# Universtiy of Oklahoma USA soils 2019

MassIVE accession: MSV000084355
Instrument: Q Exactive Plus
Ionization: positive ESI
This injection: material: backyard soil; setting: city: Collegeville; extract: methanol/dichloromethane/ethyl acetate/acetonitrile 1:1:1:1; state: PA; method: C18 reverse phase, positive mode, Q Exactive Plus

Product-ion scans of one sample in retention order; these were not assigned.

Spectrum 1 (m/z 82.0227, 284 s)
top (50-100%): [56.965]
mid (4-15%): [58.505, 67.510, 76.516, 79.018]
low (0-4%): [70.320, 71.449, 74.411, 77.428]

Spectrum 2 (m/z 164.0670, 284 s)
top (50-100%): [100.025]
high (15-50%): [82.014, 118.035, 123.040, 141.025]
mid (4-15%): [56.965, 129.063, 140.030, 164.070]
low (0-4%): [120.102]

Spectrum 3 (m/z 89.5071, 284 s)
top (50-100%): [72.081]
mid (4-15%): [61.029, 70.066, 72.045]

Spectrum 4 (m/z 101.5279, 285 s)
top (50-100%): [56.965, 79.018]
high (15-50%): [70.013, 88.024]
low (0-4%): [59.061, 61.008, 97.992]

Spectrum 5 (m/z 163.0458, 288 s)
top (50-100%): [140.030, 163.046]
high (15-50%): [139.982]
mid (4-15%): [80.946, 84.960, 105.034, 116.966, 122.019, 138.034]
low (0-4%): [56.965]

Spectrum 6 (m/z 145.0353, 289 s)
top (50-100%): [122.019]
mid (4-15%): [60.987, 78.997, 97.008, 121.966, 145.035]
low (0-4%): [62.930, 84.960, 104.009, 140.030]

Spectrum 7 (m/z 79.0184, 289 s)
top (50-100%): [63.998, 79.022]
high (15-50%): [61.011]
mid (4-15%): [62.019, 64.708, 71.567]
low (0-4%): [58.703, 72.424]

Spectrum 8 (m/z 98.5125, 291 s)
top (50-100%): [56.965]
low (0-4%): [70.066]

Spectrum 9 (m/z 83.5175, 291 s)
top (50-100%): [56.050]
high (15-50%): [72.125]
mid (4-15%): [53.687, 59.316]

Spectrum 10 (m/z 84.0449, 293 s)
top (50-100%): [84.045]
high (15-50%): [56.050]

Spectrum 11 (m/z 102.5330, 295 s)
top (50-100%): [56.965]
high (15-50%): [79.018, 88.024]
mid (4-15%): [70.013]
low (0-4%): [61.008, 70.080, 70.084]

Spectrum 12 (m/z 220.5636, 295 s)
top (50-100%): [186.039, 195.045]
mid (4-15%): [56.965, 90.977, 159.023, 174.985, 177.034, 198.001, 204.050, 209.055]

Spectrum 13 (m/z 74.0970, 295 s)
top (50-100%): [74.097]
mid (4-15%): [56.050, 57.034]
low (0-4%): [57.071]

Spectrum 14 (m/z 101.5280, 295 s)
top (50-100%): [56.965, 79.018]
high (15-50%): [70.013, 88.023]
low (0-4%): [59.061, 61.008, 97.992]

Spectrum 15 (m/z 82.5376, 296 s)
top (50-100%): [55.055, 56.965, 66.880, 70.882]

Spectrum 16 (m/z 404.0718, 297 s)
top (50-100%): [353.060, 381.055]
high (15-50%): [84.960, 335.050, 351.045, 363.044, 371.071, 399.066, 404.071]
mid (4-15%): [376.076]

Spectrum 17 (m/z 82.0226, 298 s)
top (50-100%): [56.965]
mid (4-15%): [79.018]
low (0-4%): [71.057]

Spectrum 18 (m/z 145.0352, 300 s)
top (50-100%): [122.019]
mid (4-15%): [60.987, 78.998, 97.008, 104.009, 121.966, 145.035]
low (0-4%): [62.930, 84.960, 140.029]

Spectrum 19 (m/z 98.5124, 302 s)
top (50-100%): [56.965]
low (0-4%): [70.066]

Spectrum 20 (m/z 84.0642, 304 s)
top (50-100%): [56.050]
low (0-4%): [55.055, 57.070, 67.055]

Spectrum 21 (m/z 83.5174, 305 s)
top (50-100%): [56.050]
high (15-50%): [72.421, 74.545]

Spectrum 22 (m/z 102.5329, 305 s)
top (50-100%): [56.965]
high (15-50%): [79.018, 88.023]
mid (4-15%): [70.013]

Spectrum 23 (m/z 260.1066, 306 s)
top (50-100%): [260.106]
high (15-50%): [236.946]
mid (4-15%): [84.960, 105.034, 236.921, 254.958]
low (0-4%): [56.965, 154.065, 180.931, 243.104]

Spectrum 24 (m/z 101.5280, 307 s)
top (50-100%): [56.965, 79.018]
high (15-50%): [70.013, 88.023]
low (0-4%): [59.061, 61.008, 97.992]

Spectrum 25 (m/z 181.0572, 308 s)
top (50-100%): [56.965, 98.976, 116.986]
high (15-50%): [84.960, 111.969, 134.997]
mid (4-15%): [97.992, 129.979, 158.012, 181.056]

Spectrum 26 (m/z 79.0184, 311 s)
top (50-100%): [63.998, 79.022]
high (15-50%): [61.011]
mid (4-15%): [70.957]

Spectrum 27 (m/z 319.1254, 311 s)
top (50-100%): [319.126]
mid (4-15%): [56.965, 70.071, 70.075, 103.007]
low (0-4%): [121.018, 188.023, 189.027, 232.253, 296.064]

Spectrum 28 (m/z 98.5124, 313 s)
top (50-100%): [56.965]
low (0-4%): [70.066, 71.002]

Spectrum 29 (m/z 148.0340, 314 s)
top (50-100%): [124.015, 125.018]
high (15-50%): [84.960]
mid (4-15%): [54.079, 97.008, 120.101]

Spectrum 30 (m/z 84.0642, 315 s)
top (50-100%): [56.050]
low (0-4%): [67.055]

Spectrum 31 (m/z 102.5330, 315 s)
top (50-100%): [56.965]
high (15-50%): [79.018, 88.024]
mid (4-15%): [70.013]

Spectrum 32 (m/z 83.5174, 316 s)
top (50-100%): [56.050]
high (15-50%): [64.481, 65.617, 71.180]

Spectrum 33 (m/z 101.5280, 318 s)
top (50-100%): [56.965, 79.018]
high (15-50%): [70.013, 88.023]
low (0-4%): [59.061, 61.008, 97.992]

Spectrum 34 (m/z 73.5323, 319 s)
top (50-100%): [56.050]
high (15-50%): [57.034, 57.071]
mid (4-15%): [55.055]

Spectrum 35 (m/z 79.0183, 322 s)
top (50-100%): [63.998, 79.022]
high (15-50%): [61.011, 71.058]
mid (4-15%): [50.610, 62.019]
low (0-4%): [54.318]

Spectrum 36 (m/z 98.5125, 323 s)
top (50-100%): [56.965]
low (0-4%): [57.045, 70.066]

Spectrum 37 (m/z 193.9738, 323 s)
top (50-100%): [135.044]
high (15-50%): [58.066, 107.049]
mid (4-15%): [56.965, 151.063, 166.086, 170.958, 179.094]
low (0-4%): [134.060, 152.947]

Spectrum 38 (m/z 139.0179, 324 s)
top (50-100%): [56.965]
mid (4-15%): [70.553, 97.992]
low (0-4%): [51.419, 70.550, 88.837, 109.118]

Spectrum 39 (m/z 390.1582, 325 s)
top (50-100%): [56.965, 367.142, 385.153]
high (15-50%): [98.976, 211.029, 251.059, 291.126, 307.155, 311.078, 390.155]

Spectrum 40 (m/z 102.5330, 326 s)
top (50-100%): [56.965]
high (15-50%): [79.018, 88.023]
mid (4-15%): [70.013]
low (0-4%): [82.046]

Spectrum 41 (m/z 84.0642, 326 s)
top (50-100%): [56.050]
low (0-4%): [72.076]

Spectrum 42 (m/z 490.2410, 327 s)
top (50-100%): [430.218, 490.241]
high (15-50%): [370.198]
mid (4-15%): [430.858]
low (0-4%): [82.996, 142.077, 284.045, 310.178]

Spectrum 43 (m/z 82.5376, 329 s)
top (50-100%): [55.055]
high (15-50%): [56.050]

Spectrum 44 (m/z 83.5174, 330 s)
top (50-100%): [56.050]
high (15-50%): [55.055, 73.045]

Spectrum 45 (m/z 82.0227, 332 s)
top (50-100%): [56.965]
mid (4-15%): [63.028, 77.935]

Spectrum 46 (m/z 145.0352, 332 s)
top (50-100%): [122.019]
high (15-50%): [145.035]
mid (4-15%): [60.987, 78.998, 97.008, 104.009, 121.966]
low (0-4%): [62.930, 84.960, 140.030]

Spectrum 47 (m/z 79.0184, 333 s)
top (50-100%): [63.998, 79.022]
mid (4-15%): [56.150, 61.011, 62.019, 68.343]

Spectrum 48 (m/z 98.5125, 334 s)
top (50-100%): [56.965]
low (0-4%): [56.050, 57.045, 70.066]

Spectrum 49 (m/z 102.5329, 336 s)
top (50-100%): [56.965]
high (15-50%): [79.018, 88.023]
mid (4-15%): [70.013]

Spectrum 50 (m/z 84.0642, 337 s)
top (50-100%): [56.050]
mid (4-15%): [67.055]
low (0-4%): [69.058]

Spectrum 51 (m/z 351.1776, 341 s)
top (50-100%): [351.177]
high (15-50%): [90.977]
mid (4-15%): [235.094, 282.905]
low (0-4%): [107.086, 166.124, 167.106, 220.935, 291.155, 300.918]

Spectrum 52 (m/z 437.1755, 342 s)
top (50-100%): [437.175]
high (15-50%): [360.136]
mid (4-15%): [283.097]
low (0-4%): [359.127]

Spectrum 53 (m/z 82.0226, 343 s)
top (50-100%): [56.965]
high (15-50%): [67.510]
mid (4-15%): [52.500, 59.972, 67.585, 71.592]
low (0-4%): [55.573]

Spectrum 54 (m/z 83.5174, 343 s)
top (50-100%): [56.050]
high (15-50%): [50.411, 53.801, 61.189, 66.410, 67.321, 71.852]

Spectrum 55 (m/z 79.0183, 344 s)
top (50-100%): [63.998, 79.022]
high (15-50%): [61.011]
mid (4-15%): [54.730, 58.560, 68.969]

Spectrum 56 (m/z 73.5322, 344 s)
top (50-100%): [56.050, 69.972]
high (15-50%): [57.034, 57.070]
mid (4-15%): [55.055, 59.757, 65.941]

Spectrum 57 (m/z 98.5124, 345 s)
top (50-100%): [56.965]
low (0-4%): [56.050, 57.045, 70.066]

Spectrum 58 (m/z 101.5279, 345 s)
top (50-100%): [56.965, 79.018]
high (15-50%): [70.013, 88.023]
low (0-4%): [59.061, 61.008, 97.992]

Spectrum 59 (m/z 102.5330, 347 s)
top (50-100%): [56.965]
high (15-50%): [79.018, 88.024]
mid (4-15%): [70.013]

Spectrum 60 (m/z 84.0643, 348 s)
top (50-100%): [56.050]
low (0-4%): [55.055, 57.071, 67.055]

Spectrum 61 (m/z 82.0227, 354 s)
top (50-100%): [56.965]
mid (4-15%): [56.016, 66.940]

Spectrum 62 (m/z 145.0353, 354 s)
top (50-100%): [122.019]
high (15-50%): [145.035]
mid (4-15%): [62.930, 78.998, 97.008, 121.966]
low (0-4%): [60.987, 104.009, 120.024, 140.029]

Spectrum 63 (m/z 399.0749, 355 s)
top (50-100%): [105.034, 149.060, 197.012, 399.074]
high (15-50%): [56.965, 179.001, 215.022, 220.028, 371.079]
mid (4-15%): [267.053]

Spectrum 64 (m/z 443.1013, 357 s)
top (50-100%): [105.034, 149.060, 443.101]
high (15-50%): [197.012, 215.022]
mid (4-15%): [56.965, 179.001, 220.027, 267.054, 311.080]

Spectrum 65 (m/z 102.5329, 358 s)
top (50-100%): [56.966]
high (15-50%): [79.018, 88.024]
mid (4-15%): [70.013]
low (0-4%): [68.914]

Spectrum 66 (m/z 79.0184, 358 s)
top (50-100%): [63.998, 79.022]
high (15-50%): [61.011]
mid (4-15%): [62.532, 71.896, 74.005]
low (0-4%): [57.291]

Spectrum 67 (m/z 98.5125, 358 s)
top (50-100%): [56.965]
low (0-4%): [56.050, 70.066, 71.050, 81.070]

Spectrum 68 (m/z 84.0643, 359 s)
top (50-100%): [56.050]
low (0-4%): [67.055, 69.058]

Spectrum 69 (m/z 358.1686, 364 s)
top (50-100%): [335.152]
high (15-50%): [317.141, 326.147, 337.655, 353.163, 358.168]
mid (4-15%): [56.965, 263.131, 281.142, 346.660]

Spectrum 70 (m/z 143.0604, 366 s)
top (50-100%): [122.019]
mid (4-15%): [62.930, 78.998, 97.008, 104.009, 121.966]
low (0-4%): [60.987, 84.960, 120.024, 140.030]

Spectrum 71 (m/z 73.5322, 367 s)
top (50-100%): [56.050]
high (15-50%): [57.034, 71.057]
mid (4-15%): [57.071]

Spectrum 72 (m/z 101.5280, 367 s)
top (50-100%): [56.965, 79.018]
high (15-50%): [70.013, 88.024]
mid (4-15%): [59.061]
low (0-4%): [61.008, 97.992]

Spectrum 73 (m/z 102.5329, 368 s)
top (50-100%): [56.965]
high (15-50%): [79.018, 88.023]
mid (4-15%): [70.013]

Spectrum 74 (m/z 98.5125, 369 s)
top (50-100%): [56.965]
low (0-4%): [56.050, 57.045, 70.066]

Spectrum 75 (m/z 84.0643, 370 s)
top (50-100%): [56.050]
mid (4-15%): [70.097, 70.101]

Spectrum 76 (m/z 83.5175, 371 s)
top (50-100%): [56.050, 71.473]
high (15-50%): [80.771]

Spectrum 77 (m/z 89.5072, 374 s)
top (50-100%): [72.081]
mid (4-15%): [61.029, 72.045]
low (0-4%): [70.066]

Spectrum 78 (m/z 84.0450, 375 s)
top (50-100%): [84.045]
high (15-50%): [56.050]
low (0-4%): [55.055, 62.977, 71.071]

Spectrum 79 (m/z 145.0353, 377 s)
top (50-100%): [122.019]
high (15-50%): [121.966, 145.035]
mid (4-15%): [62.930, 78.997, 97.008]
low (0-4%): [60.987, 84.960, 104.009, 140.030]

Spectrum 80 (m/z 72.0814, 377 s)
top (50-100%): [72.081]
high (15-50%): [55.055]
mid (4-15%): [57.058]
low (0-4%): [53.039, 55.019, 56.050]

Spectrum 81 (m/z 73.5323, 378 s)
top (50-100%): [56.050]
high (15-50%): [57.034]
mid (4-15%): [55.449, 57.070, 59.106, 63.767, 66.747, 70.445, 71.592]

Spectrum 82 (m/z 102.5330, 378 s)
top (50-100%): [56.965]
high (15-50%): [79.018, 88.024]
mid (4-15%): [70.013, 71.060]

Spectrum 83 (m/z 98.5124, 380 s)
top (50-100%): [56.965]
mid (4-15%): [57.045, 70.066]
low (0-4%): [56.050, 71.049, 81.045, 81.070]

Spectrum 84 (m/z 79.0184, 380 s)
top (50-100%): [63.998, 79.022]
high (15-50%): [61.011]
mid (4-15%): [71.568]
low (0-4%): [69.719]

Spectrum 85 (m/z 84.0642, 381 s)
top (50-100%): [56.050]

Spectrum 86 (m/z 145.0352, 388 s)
top (50-100%): [122.019]
high (15-50%): [121.966, 145.035]
mid (4-15%): [62.930, 78.998, 97.008, 104.009]
low (0-4%): [84.960, 103.956, 140.030]

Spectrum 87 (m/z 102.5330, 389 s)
top (50-100%): [56.965, 79.018]
high (15-50%): [88.023]
mid (4-15%): [70.013]

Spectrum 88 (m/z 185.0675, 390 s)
top (50-100%): [91.055]
high (15-50%): [84.960, 162.051]
mid (4-15%): [56.965, 132.033, 143.997, 153.046, 162.007, 171.057, 185.067]

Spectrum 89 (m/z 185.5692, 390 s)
top (50-100%): [91.055]
high (15-50%): [84.960, 162.051]
mid (4-15%): [56.965, 92.058, 123.028, 132.033, 153.046, 171.056]
low (0-4%): [174.061]

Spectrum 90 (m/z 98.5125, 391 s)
top (50-100%): [56.965]
mid (4-15%): [57.045, 70.066]
low (0-4%): [56.050, 71.050, 71.061, 81.071]

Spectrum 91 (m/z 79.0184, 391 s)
top (50-100%): [63.998, 79.022]
high (15-50%): [61.011]
mid (4-15%): [71.402]
low (0-4%): [76.626]

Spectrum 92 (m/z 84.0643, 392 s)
top (50-100%): [56.050]
low (0-4%): [67.055]

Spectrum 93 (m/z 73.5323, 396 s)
top (50-100%): [56.050]
high (15-50%): [57.034]
mid (4-15%): [53.318, 57.071, 71.219]

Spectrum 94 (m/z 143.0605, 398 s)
top (50-100%): [122.019]
high (15-50%): [121.966]
mid (4-15%): [62.930, 78.997, 97.008, 104.009]
low (0-4%): [60.987, 84.960, 103.956, 140.030]

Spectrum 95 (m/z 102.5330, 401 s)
top (50-100%): [56.965]
high (15-50%): [79.018, 88.023]
mid (4-15%): [70.013]

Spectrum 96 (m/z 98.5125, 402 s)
top (50-100%): [56.965]
mid (4-15%): [70.066]
low (0-4%): [55.055, 56.050, 57.045, 71.050, 81.070]

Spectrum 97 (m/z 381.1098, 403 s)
top (50-100%): [171.063]
high (15-50%): [71.019, 105.098, 187.843]
mid (4-15%): [91.055]

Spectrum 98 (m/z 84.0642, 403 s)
top (50-100%): [56.050]
low (0-4%): [55.055, 67.055]

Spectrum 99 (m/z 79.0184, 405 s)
top (50-100%): [79.022]
high (15-50%): [61.011, 63.998]
mid (4-15%): [51.275, 58.542, 63.750, 73.107]

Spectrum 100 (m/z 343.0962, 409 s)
top (50-100%): [56.965, 253.074, 279.053, 297.064]
high (15-50%): [105.034, 149.048, 163.075, 271.085, 302.069, 320.080]
